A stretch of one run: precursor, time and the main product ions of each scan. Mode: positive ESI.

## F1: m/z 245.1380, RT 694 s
ProductMz INTENSITY
191.1060 1.00
227.1265 0.79
181.1215 0.50
92.0798 0.48
86.0964 0.46
163.1119 0.43
185.1323 0.42
215.8913 0.41
55.0821 0.37
140.1782 0.33

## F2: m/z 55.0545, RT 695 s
ProductMz INTENSITY
55.0545 1.00
53.0389 0.38
53.0025 0.17

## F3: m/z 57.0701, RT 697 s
ProductMz INTENSITY
53.0025 1.00

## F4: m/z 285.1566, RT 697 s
ProductMz INTENSITY
285.1566 1.00
239.1777 0.04
133.0647 0.03
239.1174 0.03
123.0441 0.02
92.0826 0.02
175.0739 0.02
55.0865 0.02
59.9064 0.02
61.0633 0.02

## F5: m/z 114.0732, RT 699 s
ProductMz INTENSITY
91.0572 1.00
72.9371 0.89
90.9475 0.55
71.0291 0.26
73.0467 0.24
108.9582 0.14
72.0807 0.12
80.0344 0.11
91.0010 0.06
86.0713 0.04
68.0495 0.04

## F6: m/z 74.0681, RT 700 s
ProductMz INTENSITY
56.0579 1.00
59.5212 0.28
68.5265 0.19
71.0291 0.16
56.0498 0.14
57.0337 0.10
69.5252 0.06
60.5200 0.06
72.0191 0.05

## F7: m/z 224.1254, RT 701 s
ProductMz INTENSITY
224.1259 1.00
200.9712 0.08
108.0230 0.06

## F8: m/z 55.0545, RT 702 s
ProductMz INTENSITY
55.0545 1.00
53.0389 0.33
53.0025 0.19
51.0233 0.01

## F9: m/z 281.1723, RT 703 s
ProductMz INTENSITY
281.1719 1.00
263.1624 0.06
133.0647 0.06
187.1111 0.05
107.0493 0.05
126.9605 0.03

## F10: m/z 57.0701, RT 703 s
ProductMz INTENSITY
53.0025 1.00

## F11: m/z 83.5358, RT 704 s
ProductMz INTENSITY
56.0497 1.00
55.0544 0.80
72.0278 0.47
81.0331 0.23

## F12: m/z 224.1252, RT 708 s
ProductMz INTENSITY
164.0704 1.00
224.1248 0.94
178.0860 0.23
206.0804 0.09
92.0801 0.09
121.9434 0.06
200.9724 0.06
124.0749 0.05
62.0796 0.04

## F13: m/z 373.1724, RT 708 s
ProductMz INTENSITY
373.1724 1.00
355.2622 0.56
341.1467 0.05
159.1166 0.04
199.1479 0.04
213.1633 0.03

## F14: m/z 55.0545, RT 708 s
ProductMz INTENSITY
55.0545 1.00
53.0389 0.37
53.0025 0.18

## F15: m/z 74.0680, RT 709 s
ProductMz INTENSITY
56.0578 1.00
59.5213 0.32
71.0291 0.22
68.5264 0.22
56.0497 0.20
74.0680 0.20
57.0336 0.12
60.5201 0.08
60.0215 0.07
54.0422 0.06
58.9979 0.05
67.9831 0.05

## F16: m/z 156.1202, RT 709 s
ProductMz INTENSITY
105.0729 1.00
133.1042 0.42
86.0962 0.26
96.0524 0.11
77.0417 0.11
72.9371 0.05
113.9639 0.05
93.0366 0.05
131.9741 0.05
132.9753 0.05
138.0915 0.04

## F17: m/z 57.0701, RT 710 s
ProductMz INTENSITY
53.0024 1.00

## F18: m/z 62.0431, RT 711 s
ProductMz INTENSITY
62.0431 1.00
62.0461 0.13
59.5213 0.09
57.9557 0.05
57.8355 0.05
56.1053 0.04

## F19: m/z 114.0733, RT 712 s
ProductMz INTENSITY
91.0572 1.00
72.9370 0.77
90.9475 0.50
71.0290 0.44
73.0467 0.23
80.0342 0.21
108.9581 0.12
72.0807 0.12

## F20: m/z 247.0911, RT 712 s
ProductMz INTENSITY
247.0913 1.00
122.0597 0.04
201.1279 0.04
94.0648 0.03
229.1214 0.03
237.1090 0.03
142.8845 0.03
173.0957 0.03
229.1585 0.03
228.8416 0.03
211.1133 0.02
173.1322 0.02
133.1016 0.02
140.1056 0.02

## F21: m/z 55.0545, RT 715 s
ProductMz INTENSITY
55.0545 1.00
53.0389 0.40
53.0025 0.19

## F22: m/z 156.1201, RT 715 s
ProductMz INTENSITY
105.0729 1.00
133.1042 0.44
96.0522 0.14
77.0416 0.10
72.9371 0.08
113.9636 0.07
93.0365 0.06
123.0836 0.04
114.9654 0.04

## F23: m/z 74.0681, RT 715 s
ProductMz INTENSITY
56.0578 1.00
74.0681 0.26
71.0291 0.23
68.5265 0.23
59.5212 0.21
56.0497 0.21
57.0338 0.13
60.5201 0.12
60.0219 0.06

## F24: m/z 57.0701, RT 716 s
ProductMz INTENSITY
53.0025 1.00

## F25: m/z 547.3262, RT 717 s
ProductMz INTENSITY
547.3271 1.00
422.2429 0.57
298.1669 0.39
297.1593 0.10
272.1504 0.06
423.2466 0.06
126.0904 0.04
89.0591 0.04
529.1461 0.02

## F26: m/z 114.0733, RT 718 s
ProductMz INTENSITY
91.0573 1.00
72.9371 0.84
71.0291 0.54
90.9476 0.52
80.0343 0.24
73.0468 0.23
108.9582 0.14
72.0808 0.10
91.0012 0.07
92.0524 0.05

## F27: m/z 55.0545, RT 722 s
ProductMz INTENSITY
55.0545 1.00
53.0389 0.40
53.0025 0.18
51.0233 0.02

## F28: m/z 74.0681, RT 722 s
ProductMz INTENSITY
56.0578 1.00
59.5213 0.46
68.5265 0.31
71.0292 0.30
56.0497 0.25
69.5251 0.10
57.0451 0.10
71.5297 0.10
57.0338 0.09
72.0281 0.09
60.5201 0.08
60.0212 0.07
57.9924 0.06

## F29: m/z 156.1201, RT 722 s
ProductMz INTENSITY
105.0729 1.00
133.1042 0.33
96.0523 0.13
77.0417 0.11
114.9645 0.05
90.9475 0.05

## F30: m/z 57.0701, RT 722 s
ProductMz INTENSITY
53.0025 1.00

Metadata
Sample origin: Homo sapiens
Method: LC-MS/MS positive, data-dependent MS2 setting IE2
Treatment: vegan diet
Material: stool
Extract: lyophilized
Data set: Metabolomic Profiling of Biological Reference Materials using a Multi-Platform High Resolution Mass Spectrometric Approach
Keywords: Metabolomics, Biofluid
Repository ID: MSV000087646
